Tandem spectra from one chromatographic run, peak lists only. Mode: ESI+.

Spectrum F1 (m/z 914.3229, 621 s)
strong (>30%): 914.326 610.874 609.868
medium (5-30%): 611.882 612.887 613.895
weak (<5%): 608.871

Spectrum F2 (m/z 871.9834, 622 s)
strong (>30%): 576.508 574.588 264.262 572.569

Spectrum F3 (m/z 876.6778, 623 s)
strong (>30%): 577.512 603.526 602.523 576.507 578.522 579.526
medium (5-30%): 575.503 601.519 859.767 605.542 604.538
weak (<5%): 841.755

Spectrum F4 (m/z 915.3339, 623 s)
strong (>30%): 915.334 611.879 610.873 612.886
medium (5-30%): 613.892 609.867

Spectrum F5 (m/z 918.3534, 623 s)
strong (>30%): 613.890 918.350
medium (5-30%): 612.886 614.896

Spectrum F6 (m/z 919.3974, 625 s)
strong (>30%): 614.896 613.892
medium (5-30%): 615.898
weak (<5%): 612.888

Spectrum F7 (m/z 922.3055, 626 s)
strong (>30%): 922.299
weak (<5%): 616.898 615.891 617.901 614.886 612.887 102.128 633.858 613.894 634.866 614.902

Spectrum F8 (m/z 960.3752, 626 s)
strong (>30%): 960.378 88.114 102.129
medium (5-30%): 612.877 89.118 59.063
weak (<5%): 103.132 116.145

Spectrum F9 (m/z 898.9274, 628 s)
strong (>30%): 601.515 599.504 881.756 577.521
medium (5-30%): 625.522 603.533 551.500 863.725 545.444 589.510 616.621 579.548 339.289
weak (<5%): 287.234 263.236 563.510 549.484

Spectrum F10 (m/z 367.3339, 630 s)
strong (>30%): 367.336 280.101
medium (5-30%): 145.105 255.205 88.114 241.197 119.088
weak (<5%): 102.128 173.135 257.225 227.185

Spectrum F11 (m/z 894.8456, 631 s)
strong (>30%): 894.842
medium (5-30%): 88.114
weak (<5%): 551.507 829.653 859.701 578.520 577.517 552.516 549.509 817.617 891.989

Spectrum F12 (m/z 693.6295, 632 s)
strong (>30%): 370.354 371.359 693.630 372.362 369.351
medium (5-30%): 161.134
weak (<5%): 162.135 258.227 676.608 244.211

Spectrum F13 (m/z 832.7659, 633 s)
strong (>30%): 537.531 832.768 559.516 772.567 573.472
medium (5-30%): 575.521 587.549 369.350 343.194 772.535 603.526 344.193

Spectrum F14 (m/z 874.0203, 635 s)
strong (>30%): 576.505 600.507 575.496 574.495 599.505 577.538
medium (5-30%): 575.512 574.580 602.524 856.749 856.851 856.712 856.804 578.529 838.729 573.500
weak (<5%): 576.622

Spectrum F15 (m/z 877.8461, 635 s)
strong (>30%): 578.520 604.537 577.518 603.534 576.508
medium (5-30%): 580.537 575.503 579.534 860.779
weak (<5%): 606.553 265.253

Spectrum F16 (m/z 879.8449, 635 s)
strong (>30%): 579.526 580.529 605.542 578.520 606.545
medium (5-30%): 577.513 604.537 581.539 582.546 576.508 603.532 862.779

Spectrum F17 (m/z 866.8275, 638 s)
strong (>30%): 593.542 566.522 567.526 592.539 579.526 578.522 565.514
medium (5-30%): 591.531 564.504 577.519 607.558 606.556 581.539 580.537 563.502 552.507
weak (<5%): 553.511 551.504

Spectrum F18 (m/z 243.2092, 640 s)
strong (>30%): 243.209
medium (5-30%): 146.979 182.973 164.989 121.099 183.984 183.010 91.053 159.115 122.945 122.957 119.085 82.028 182.997 182.955
weak (<5%): 149.130 201.126 135.117 105.072

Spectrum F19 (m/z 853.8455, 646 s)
strong (>30%): 580.540 552.508 579.537 551.505
weak (<5%): 608.568

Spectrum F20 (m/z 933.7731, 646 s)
strong (>30%): 933.783 633.576 634.577 632.570 605.546 606.550
medium (5-30%): 604.536 631.562 603.533 916.817 649.517 660.582
weak (<5%): 916.843 635.583 659.587 607.548

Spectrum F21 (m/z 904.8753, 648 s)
strong (>30%): 605.548 603.532 607.563
medium (5-30%): 631.565 577.519 887.807 575.504
weak (<5%): 265.253

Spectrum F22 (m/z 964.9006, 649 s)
strong (>30%): 116.144
medium (5-30%): 102.130 88.114
weak (<5%): 947.854 667.563 929.784

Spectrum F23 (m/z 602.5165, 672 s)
strong (>30%): 602.518 88.113
weak (<5%): 555.257

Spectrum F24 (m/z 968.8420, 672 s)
strong (>30%): 671.577 671.635 669.613 951.871
medium (5-30%): 599.509 601.510 965.762 603.545 951.916
weak (<5%): 697.642 695.647 577.527 603.513

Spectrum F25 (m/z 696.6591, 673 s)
strong (>30%): 369.353 581.546 696.666
medium (5-30%): 397.382 679.423
weak (<5%): 259.240 189.163 147.119 161.131

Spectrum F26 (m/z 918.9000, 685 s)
strong (>30%): 619.603 645.618 621.618
medium (5-30%): 647.632 901.863 575.507 603.536 369.352 673.650 617.581 577.516
weak (<5%): 613.895

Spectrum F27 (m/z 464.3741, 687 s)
strong (>30%): 464.375 74.098 447.111
medium (5-30%): 431.083 343.009 429.092 341.021 207.027 88.114 223.062 132.142 404.028
weak (<5%): 343.028 324.998 447.152 193.048 165.042 73.048 429.066 404.221

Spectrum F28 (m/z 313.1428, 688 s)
strong (>30%): 149.022 91.056 205.088
medium (5-30%): 105.027 269.033 65.043
weak (<5%): 269.146 239.071 187.038 170.084

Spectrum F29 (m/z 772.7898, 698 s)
strong (>30%): 772.792 755.767 475.525
medium (5-30%): 492.550
weak (<5%): 279.233 643.635 571.617 298.277 503.479 97.103 517.499

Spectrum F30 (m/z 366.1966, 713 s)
strong (>30%): 279.093 88.114
medium (5-30%): 366.196 201.046 296.915 254.899 331.961
weak (<5%): 263.019

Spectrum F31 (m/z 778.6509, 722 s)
strong (>30%): 743.622 778.658
medium (5-30%): 473.332 221.048 725.608 761.630 116.144 461.297 237.042
weak (<5%): 369.350 491.339 489.326

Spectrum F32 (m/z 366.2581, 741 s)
strong (>30%): 279.093 88.113
medium (5-30%): 201.046
weak (<5%): 331.247

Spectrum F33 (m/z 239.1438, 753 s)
strong (>30%): 239.141 163.076 105.034
medium (5-30%): 197.092 180.977 127.050 77.040 170.079 155.045 154.087 152.074 80.950
weak (<5%): 59.054 169.097 84.080 128.030 110.024 178.960 160.985 119.083 109.038 221.079

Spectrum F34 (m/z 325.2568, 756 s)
strong (>30%): 264.986 88.113 222.975
medium (5-30%): 265.994 264.899 223.111 266.986 238.152
weak (<5%): 196.145 139.016 224.132 204.947

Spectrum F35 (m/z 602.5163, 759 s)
strong (>30%): 602.520 88.114
medium (5-30%): 567.350 326.986
weak (<5%): 212.115 525.211 525.233 540.200 585.311 227.186 584.367 314.978 542.192 540.212 515.341 413.254

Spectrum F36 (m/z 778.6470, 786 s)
strong (>30%): 743.626 778.657 473.330
medium (5-30%): 221.049 761.633 725.616 116.143 461.298 237.044 489.325
weak (<5%): 491.333 760.648 193.015 731.599

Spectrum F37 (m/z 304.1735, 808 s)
strong (>30%): 113.060 183.951 262.979 133.984
medium (5-30%): 218.937 104.992 244.006 183.971
weak (<5%): 80.952

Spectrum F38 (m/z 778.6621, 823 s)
strong (>30%): 743.622 778.658
medium (5-30%): 473.330 221.048 761.636 725.611 461.295
weak (<5%): 116.144 237.042 489.326

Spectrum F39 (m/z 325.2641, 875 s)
strong (>30%): 264.988 88.114 222.977
medium (5-30%): 265.988 221.004 264.959 223.978 220.936
weak (<5%): 283.166 127.089

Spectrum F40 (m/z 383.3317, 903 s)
strong (>30%): 383.331
medium (5-30%): 88.114
weak (<5%): 323.229 323.004 301.139 322.974 301.217 339.006 301.199 301.069

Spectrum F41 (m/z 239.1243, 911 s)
strong (>30%): 163.074 105.033 180.978
medium (5-30%): 197.091 80.950 155.045 77.040 59.051

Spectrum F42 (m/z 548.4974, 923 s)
strong (>30%): 475.413 548.504 419.353 149.059
medium (5-30%): 107.051 167.070 531.480 531.401
weak (<5%): 163.112 489.255 219.179 88.116 205.126

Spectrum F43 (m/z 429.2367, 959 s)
strong (>30%): 429.238 371.163
medium (5-30%): 88.117 368.977 368.940 102.131 339.861 324.918 324.945 264.965 385.006 341.007 326.981 308.956 220.975 371.240 367.989 324.888 309.044 165.923 155.960 349.913

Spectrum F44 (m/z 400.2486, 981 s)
strong (>30%): 88.113 400.251
medium (5-30%): 74.099 339.972
weak (<5%): 219.924

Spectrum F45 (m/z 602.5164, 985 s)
strong (>30%): 602.520 88.113
medium (5-30%): 525.221
weak (<5%): 212.118

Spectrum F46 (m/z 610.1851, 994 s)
strong (>30%): 610.185 355.071
medium (5-30%): 266.996 221.087 281.049
weak (<5%): 505.893 400.985

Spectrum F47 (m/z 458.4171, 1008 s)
strong (>30%): 88.114 132.140 458.410
medium (5-30%): 441.328

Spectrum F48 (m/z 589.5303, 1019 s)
strong (>30%): 589.525
medium (5-30%): 59.066

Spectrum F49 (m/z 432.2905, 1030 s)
strong (>30%): 415.255 102.129 379.924
medium (5-30%): 89.064 415.206 133.085 354.948 177.113 88.116

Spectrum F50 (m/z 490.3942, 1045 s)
strong (>30%): 490.388 100.114
medium (5-30%): 88.113
weak (<5%): 149.025

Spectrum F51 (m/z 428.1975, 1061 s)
strong (>30%): 88.113 102.130 428.196 356.878 323.960 383.886 367.959 365.971
medium (5-30%): 178.899 342.967 285.029 238.921 220.927 384.004 384.062 338.863 323.917 280.968 105.033 393.015 383.919 367.866

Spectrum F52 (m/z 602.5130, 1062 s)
strong (>30%): 602.513 88.113
weak (<5%): 584.328 542.128 525.220 212.118 88.082 284.976 544.414 133.090

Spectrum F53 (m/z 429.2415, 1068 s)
strong (>30%): 429.239 324.998 384.988 368.934 280.939 128.951
medium (5-30%): 88.118 341.015 410.915 303.013 324.932 307.043 238.888 262.943 220.996 369.000 339.860 164.914 283.042 154.906 264.904 182.954

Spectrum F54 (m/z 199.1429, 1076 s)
strong (>30%): 157.975 199.143
medium (5-30%): 98.975 98.963 116.948 157.099 158.013 57.941 130.969 180.979
weak (<5%): 113.983

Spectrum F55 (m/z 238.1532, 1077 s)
strong (>30%): 238.151 136.921 196.147
medium (5-30%): 196.985 56.967 221.156 221.106 137.030 98.977 203.089 84.084 179.081 177.939
weak (<5%): 154.099 177.948

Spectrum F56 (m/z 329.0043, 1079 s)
strong (>30%): 98.985 329.004 252.999 174.991
medium (5-30%): 250.994 80.976 176.995 176.981
weak (<5%): 252.983 182.921

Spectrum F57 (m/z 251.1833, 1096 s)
strong (>30%): 149.022 177.055 121.024
medium (5-30%): 251.186 233.118 232.971 214.953 168.033 190.877 191.025

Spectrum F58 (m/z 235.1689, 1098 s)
strong (>30%): 235.168
medium (5-30%): 179.105 216.949 98.977 157.022 218.115
weak (<5%): 57.072 175.050 56.967 217.049 192.882 176.883 198.936 152.033 216.881 111.912 174.936 175.024 91.056 158.012 73.049 218.133

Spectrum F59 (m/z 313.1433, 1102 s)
strong (>30%): 91.056 149.022 313.139
medium (5-30%): 205.085 65.045 239.074
weak (<5%): 121.028

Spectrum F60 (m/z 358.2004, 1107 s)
strong (>30%): 341.096 256.963
medium (5-30%): 358.200 98.977 274.978 152.066
weak (<5%): 215.028 214.951 165.070 167.082 229.042 298.950

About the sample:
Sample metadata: run type: pooled QC; method: positive ion mode
Study: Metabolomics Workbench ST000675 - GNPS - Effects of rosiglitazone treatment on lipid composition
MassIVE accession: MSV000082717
